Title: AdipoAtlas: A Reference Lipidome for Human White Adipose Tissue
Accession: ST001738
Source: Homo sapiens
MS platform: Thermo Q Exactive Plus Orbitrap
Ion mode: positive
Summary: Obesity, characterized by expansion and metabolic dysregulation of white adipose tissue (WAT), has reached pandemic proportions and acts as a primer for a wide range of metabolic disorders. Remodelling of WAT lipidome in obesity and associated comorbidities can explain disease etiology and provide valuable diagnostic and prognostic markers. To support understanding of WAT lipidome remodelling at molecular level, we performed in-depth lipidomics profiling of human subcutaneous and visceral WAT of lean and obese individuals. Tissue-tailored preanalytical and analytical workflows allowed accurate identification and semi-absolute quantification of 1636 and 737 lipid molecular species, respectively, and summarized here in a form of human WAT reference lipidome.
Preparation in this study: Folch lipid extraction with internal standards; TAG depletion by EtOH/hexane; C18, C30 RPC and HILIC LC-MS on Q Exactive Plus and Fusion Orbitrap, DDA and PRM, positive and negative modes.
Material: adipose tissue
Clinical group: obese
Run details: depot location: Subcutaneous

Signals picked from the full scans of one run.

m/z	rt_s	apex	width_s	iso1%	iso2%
604.354	59	1.0e7	8	29	-
305.157	59	9.0e6	6	14	-
275.110	59	7.6e6	8	13	-
357.236	59	6.1e6	9	35	-
443.272	59	6.0e6	9	45	-
118.123	60	5.1e7	9	6	-
173.078	60	3.9e7	8	6	-
217.105	60	2.9e7	6	9	-
344.228	60	2.4e7	9	16	-
300.202	60	2.3e7	9	12	5
388.254	60	1.8e7	9	19	-
316.212	60	1.8e7	9	18	-
432.280	60	1.6e7	9	23	-
476.307	60	1.3e7	8	20	-
520.333	60	1.2e7	8	26	-
377.233	60	1.1e7	9	35	-
564.359	60	9.7e6	7	23	-
516.302	60	9.3e6	8	23	-
355.220	60	8.2e6	10	33	-
314.181	60	8.1e6	10	16	-
472.275	60	7.8e6	9	20	-
648.380	60	7.7e6	8	35	-
608.385	60	6.4e6	8	31	-
231.084	60	6.3e6	9	-	-
195.123	60	4.1e7	10	-	-
239.149	60	3.0e7	10	11	-
151.097	60	1.7e7	12	7	-
256.175	60	1.1e7	10	11	-
283.175	60	1.0e7	9	14	-
129.052	60	8.4e6	10	-	-
358.207	60	6.5e6	9	15	-
123.055	65	1.3e7	12	7	-
223.118	65	6.5e6	10	-	-
133.076	66	3.1e7	9	8	-
235.180	66	1.5e7	10	15	-
218.129	67	2.3e7	6	13	-
312.202	68	9.1e6	8	14	-
158.027	69	7.1e6	26	-	-
100.076	71	6.5e6	27	8	-
165.048	72	1.4e7	9	10	5
256.208	72	1.1e7	9	13	-
158.027	73	7.8e6	11	7	-
179.064	73	7.4e6	10	10	5
205.080	75	2.1e7	3	-	-
207.159	77	6.7e7	9	11	1
224.186	77	1.9e7	9	12	1
225.069	81	1.3e7	10	12	5
206.083	83	1.3e7	9	6	6
158.027	83	7.6e6	23	-	-
205.079	84	1.1e8	9	0	4
144.982	99	7.7e6	5	-	-
228.196	101	2.1e7	18	-	-
144.982	101	8.2e6	2	-	-
144.982	104	9.1e6	5	-	-
144.982	108	8.7e6	8	-	-
144.982	111	8.0e6	2	-	-
144.982	123	8.5e6	15	-	-
171.138	123	1.6e7	13	11	1
286.144	123	9.2e6	18	18	-
277.201	124	1.9e7	13	15	1
294.227	124	2.0e7	13	15	1
144.982	129	8.8e6	8	-	-
158.027	138	7.5e6	38	-	-
250.118	140	5.9e6	13	13	1
158.027	143	7.6e6	9	6	-
119.086	144	8.9e6	13	10	-
100.076	144	6.0e6	30	-	-
415.211	145	6.7e7	15	25	3
432.238	145	5.5e7	15	26	3
460.269	145	3.2e7	16	27	4
144.982	148	7.8e6	3	-	-
144.982	158	7.8e6	7	-	-
144.982	159	7.5e6	5	-	-
144.982	168	7.4e6	2	-	-
158.027	171	7.9e6	15	-	-
144.982	176	7.8e6	10	-	-
144.982	190	8.2e6	13	-	-
144.982	191	7.7e6	3	-	-
158.027	195	7.2e6	12	-	-
158.027	197	7.8e6	5	-	-
309.206	204	6.4e6	12	18	-
144.982	208	8.0e6	9	-	-
221.117	209	6.1e6	6	13	-
294.206	209	2.4e7	12	17	1
144.982	210	7.4e6	5	-	-
235.169	211	8.2e6	11	15	2
158.027	212	7.8e6	21	-	-
304.300	214	9.3e6	12	22	3
100.076	218	6.0e6	46	-	-
144.982	225	7.3e6	9	-	-
267.172	226	3.0e7	11	13	1
211.109	226	7.1e6	11	9	-
158.027	228	7.9e6	16	-	-
144.982	232	7.9e6	7	-	-
149.023	238	1.7e7	3	-	-
308.256	238	7.9e6	12	18	2
286.274	239	1.1e7	13	18	-
144.982	243	8.3e6	25	-	-
149.023	243	5.9e7	3	-	-
158.027	245	7.3e6	4	-	-
149.023	245	1.2e8	3	-	-
158.027	249	8.8e6	5	-	-
280.162	250	4.4e7	12	6	-
317.115	250	8.0e6	12	-	-
279.159	252	2.5e8	12	-	-
149.023	252	2.1e8	7	0	-
324.217	252	2.4e7	13	-	-
205.086	253	9.2e7	11	13	1
301.141	253	3.9e7	12	18	1
150.027	253	1.8e7	9	-	-
100.076	254	6.5e6	5	-	-
158.027	256	8.4e6	15	-	-
149.023	256	1.1e8	3	-	-
144.982	259	8.1e6	5	-	-
144.982	264	8.2e6	14	-	-
310.272	271	7.8e6	14	18	-
288.290	272	1.2e7	13	19	-
144.982	277	8.7e6	18	-	-
158.027	283	8.4e6	16	-	-
158.027	288	8.8e6	4	-	-
282.279	296	2.4e7	13	19	2
300.290	297	9.4e7	13	19	2
144.982	297	8.0e6	5	-	-
322.272	297	4.9e7	16	19	2
158.027	300	9.4e6	15	-	-
144.982	300	8.2e6	3	-	-
216.085	300	6.0e6	93	-	-
144.982	304	8.2e6	4	-	-
158.027	307	8.3e6	5	-	-
526.395	310	5.9e6	10	29	7
158.027	312	9.2e6	11	-	-
482.369	313	7.9e6	11	26	4
438.342	314	1.1e7	10	24	4
100.076	314	6.2e6	46	-	-
144.982	315	8.5e6	3	-	-
394.316	316	1.2e7	11	-	-
227.200	316	7.1e6	10	-	-
350.290	317	1.1e7	10	19	-
144.982	317	8.6e6	12	-	-
289.237	318	6.1e6	9	16	1
158.027	323	8.2e6	11	-	-
144.982	327	8.5e6	7	-	-
100.076	328	5.9e6	7	-	-
100.076	334	6.2e6	5	-	-
144.982	335	8.8e6	8	-	-
158.027	339	8.8e6	30	-	-
216.085	339	6.0e6	50	-	-
144.982	342	8.9e6	13	-	-
216.085	354	6.2e6	8	-	-
144.982	357	9.0e6	8	-	-
144.982	362	9.2e6	10	-	-
216.085	362	6.5e6	4	-	-
403.361	364	6.1e6	13	-	-
100.076	365	7.0e6	13	-	-
216.085	368	5.9e6	8	-	-
144.982	372	9.0e6	9	-	-
529.399	372	7.4e6	13	-	-
496.340	378	1.3e7	16	27	4
144.982	379	9.1e6	8	-	-
216.085	379	6.1e6	10	-	-
158.027	386	9.0e6	3	-	-
275.258	389	6.3e6	10	16	1
144.982	391	8.9e6	13	-	-
104.107	393	1.0e7	7	-	-
529.399	394	4.0e7	13	27	5
104.107	396	1.3e7	3	-	-
104.107	397	1.2e7	2	-	-
158.027	397	9.3e6	19	-	-
216.085	397	6.0e6	18	-	-
144.982	403	9.2e6	9	-	-
158.027	408	1.0e7	10	-	-
144.982	409	9.2e6	11	-	-
144.982	416	9.7e6	5	-	-
216.085	416	6.5e6	12	-	-
420.332	416	1.7e7	9	25	3
144.982	427	9.1e6	5	-	-
216.085	428	6.4e6	16	-	-
214.090	430	1.5e8	314	-	-
158.027	430	9.8e6	10	-	-
158.027	434	9.8e6	6	-	-
216.085	434	7.0e6	2	-	-
144.982	438	9.4e6	10	-	-
214.090	438	1.4e8	8	-	-
158.027	440	9.5e6	8	-	-
144.982	445	9.4e6	11	6	-
100.076	445	5.9e6	26	-	-
158.027	455	1.1e7	30	-	-
216.085	455	6.6e6	39	-	-
144.982	457	9.5e6	12	-	-
100.076	459	6.0e6	15	-	-
144.982	463	9.3e6	11	-	-
256.263	479	1.1e7	9	15	1
100.076	482	5.9e6	6	-	-
158.027	484	1.0e7	7	-	-
144.982	485	9.4e6	4	-	-
216.085	485	6.5e6	7	-	-
144.982	489	9.6e6	11	-	-
216.085	491	6.1e6	2	-	-
394.293	492	6.0e6	10	-	-
214.090	496	1.5e8	59	0	4
158.027	496	1.0e7	12	-	-
282.279	496	1.8e7	9	20	2
100.076	500	6.4e6	3	-	-
158.027	502	9.8e6	4	-	-
144.982	508	1.0e7	9	-	-
100.076	508	6.5e6	5	-	-
144.982	517	9.9e6	4	-	-
524.371	518	7.1e6	14	-	-
144.982	520	9.9e6	12	-	-
158.027	521	1.1e7	7	-	-
216.085	521	7.4e6	46	-	-
100.076	522	5.8e6	6	-	-
158.027	524	1.0e7	10	-	-
379.282	530	1.6e7	10	23	3
144.982	530	1.0e7	13	-	-
158.027	536	1.1e7	5	-	-
518.457	545	1.4e7	10	33	7
100.076	549	6.6e6	8	-	-
158.027	552	1.1e7	12	-	-
100.076	553	5.9e6	2	-	-
216.085	555	7.2e6	7	-	-
100.076	558	5.9e6	7	-	-
382.368	559	1.9e8	9	26	3
404.350	559	3.8e7	11	25	6
158.027	561	1.1e7	5	-	-
216.085	561	6.8e6	4	-	-
158.027	565	1.0e7	5	7	-
429.373	566	1.0e7	9	30	-
165.091	566	1.1e7	9	11	-
144.982	567	9.9e6	10	-	-
100.076	569	6.3e6	9	-	-
216.085	570	7.3e6	17	-	-
100.076	573	6.5e6	9	-	-
158.027	576	9.9e6	2	-	-
144.982	580	9.9e6	15	-	-
284.295	580	7.2e6	13	19	2
144.982	585	9.7e6	8	-	-
158.027	587	1.1e7	9	-	-
216.085	589	7.1e6	7	-	-
401.341	591	7.7e6	10	29	5
409.331	591	7.0e6	9	25	4
144.982	592	9.6e6	2	-	-
100.076	592	6.2e6	5	-	-
158.027	594	1.0e7	6	-	-
144.982	597	1.0e7	8	-	-
158.027	602	1.2e7	7	-	-
216.085	602	7.6e6	14	-	-
565.404	607	6.8e6	9	45	10
216.085	608	7.7e6	11	-	-
444.405	610	9.8e7	9	28	4
466.387	610	7.4e7	10	29	4
284.295	615	1.3e7	9	19	2
310.310	615	3.8e7	9	22	2
216.085	616	8.0e6	8	-	-
158.027	617	1.2e7	5	7	5
144.982	618	1.0e7	9	-	-
391.284	619	3.3e7	10	26	-
149.023	619	1.1e7	6	9	1
149.023	621	1.0e7	5	-	-
413.266	622	8.2e6	9	27	3
100.076	623	6.3e6	32	-	-
144.982	625	9.7e6	2	-	-
216.085	625	7.2e6	5	-	-
144.982	627	1.0e7	6	-	-
158.027	631	1.1e7	8	-	-
216.085	631	7.3e6	4	-	-
371.315	635	1.1e7	10	23	3
144.982	635	1.0e7	8	-	-
336.326	641	2.8e7	10	24	3
144.982	641	9.9e6	11	-	-
158.027	644	1.2e7	2	-	-
144.982	647	1.0e7	2	-	-
158.027	648	1.2e7	3	-	-
381.297	648	1.1e7	10	21	3
144.982	653	1.0e7	17	5	-
158.027	656	1.1e7	5	-	-
158.027	670	1.2e7	8	-	-
100.076	673	6.1e6	15	-	-
158.027	675	1.2e7	4	-	-
144.982	677	9.6e6	2	-	-
144.982	681	9.6e6	6	-	-
158.027	682	1.1e7	3	-	-
158.027	686	1.2e7	6	-	-
216.085	686	7.8e6	61	-	-
100.076	687	6.0e6	6	-	-
144.982	693	1.0e7	6	-	-
100.076	695	7.0e6	13	-	-
158.027	696	1.1e7	6	-	-
144.982	698	1.1e7	8	-	-
144.982	705	1.0e7	10	-	-
216.085	707	7.4e6	18	-	-
158.027	709	1.2e7	4	-	-
565.404	710	7.0e6	9	43	10
450.392	710	3.5e7	12	27	-
158.027	711	1.1e7	3	-	-
428.410	712	6.2e7	10	28	-
144.982	712	9.5e6	4	-	-
216.085	713	7.7e6	6	-	-
214.090	714	1.8e8	223	-	-
158.027	714	1.2e7	6	7	1
144.982	723	1.0e7	3	-	-
144.982	728	1.1e7	7	5	43
100.076	732	7.8e6	10	-	-
144.982	733	8.3e6	6	-	-
338.352	733	7.1e6	7	19	-
338.342	735	1.2e9	11	24	2
675.676	735	1.2e8	9	47	11
100.076	735	7.1e6	5	-	-
321.315	736	7.5e6	10	25	-
158.027	737	1.1e7	5	8	6
360.323	738	5.4e7	13	23	-
383.399	738	8.9e6	16	-	-
338.353	738	6.9e6	7	10	-
158.027	739	1.2e7	4	-	-
100.076	740	6.9e6	27	-	-
338.332	740	6.3e6	10	17	-
216.085	742	8.9e6	31	-	-
423.347	744	6.3e6	10	-	-
214.090	744	1.9e8	62	-	-
158.027	744	1.3e7	13	-	-
144.982	746	1.1e7	11	-	-
144.982	750	1.0e7	3	-	-
144.982	753	1.0e7	8	-	-
158.027	755	1.3e7	4	-	-
144.982	759	1.1e7	18	-	-
158.027	762	1.3e7	8	-	-
216.085	762	8.6e6	22	-	-
100.076	770	7.8e6	12	-	-
828.544	773	6.4e6	10	47	13
647.512	773	2.0e7	12	37	8
158.027	774	1.2e7	10	-	-
100.076	778	5.9e6	3	-	-
158.027	779	1.3e7	12	6	-
216.085	779	7.8e6	11	-	-
144.982	780	9.8e6	6	-	-
100.076	783	6.0e6	5	-	-
144.982	783	1.0e7	5	-	-
216.085	783	8.2e6	7	-	-
100.076	786	6.0e6	4	-	-
158.027	791	1.3e7	5	7	4
216.085	791	8.5e6	8	-	-
100.076	792	6.0e6	4	-	-
158.027	797	1.2e7	5	-	-
100.076	797	5.8e6	2	-	-
666.491	800	2.1e7	11	39	9
644.509	800	8.4e6	10	37	9
144.982	801	1.0e7	4	-	-
158.027	801	1.2e7	5	-	-
429.373	803	3.7e7	11	32	5
469.365	803	1.5e7	12	31	5
144.982	803	1.0e7	4	-	-
100.076	804	6.8e6	9	-	-
144.982	806	1.0e7	4	-	-
158.027	808	1.4e7	8	-	-
216.085	808	8.4e6	12	-	-
144.982	812	1.0e7	6	-	-
100.076	815	6.3e6	15	-	-
158.027	819	1.4e7	4	7	5
216.085	819	9.4e6	13	-	-
144.982	822	1.0e7	3	-	-
144.982	825	9.3e6	3	-	-
158.027	826	1.4e7	9	-	-
216.085	826	8.8e6	24	-	-
144.982	828	1.0e7	8	-	-
100.076	835	6.0e6	4	-	-
158.027	836	1.3e7	7	-	-
100.076	839	6.6e6	4	-	-
144.982	844	1.0e7	9	-	-
158.027	846	1.3e7	6	-	-
100.076	846	6.7e6	19	-	-
366.373	849	1.9e7	11	24	3
158.027	849	1.3e7	9	-	-
216.085	849	8.6e6	5	-	-
216.085	853	8.3e6	2	-	-
144.982	857	1.0e7	11	-	-
216.085	862	8.8e6	15	-	-
340.357	863	2.2e7	11	24	3
464.446	864	1.4e7	10	32	-
505.442	864	1.0e7	12	-	-
483.460	864	7.5e6	10	16	3
100.076	864	6.9e6	16	-	-
504.439	867	3.1e7	12	-	-
482.457	867	2.3e7	11	-	-
158.027	871	1.3e7	6	-	-
216.085	871	8.3e6	3	-	-
144.982	877	9.5e6	5	6	-
675.543	881	1.5e7	14	39	9
158.027	884	1.3e7	5	-	-
144.982	886	9.6e6	10	-	-
701.559	890	2.5e7	13	41	10
723.540	890	7.7e6	10	42	10
216.085	892	8.4e6	21	-	-
144.982	894	9.9e6	8	-	-
158.027	894	1.3e7	8	-	-
216.085	894	8.5e6	4	-	-
158.027	896	1.3e7	4	-	-
214.090	899	2.0e8	139	-	-
216.085	899	9.1e6	3	-	-
484.472	901	4.9e7	10	33	5
506.454	901	2.9e7	13	33	5
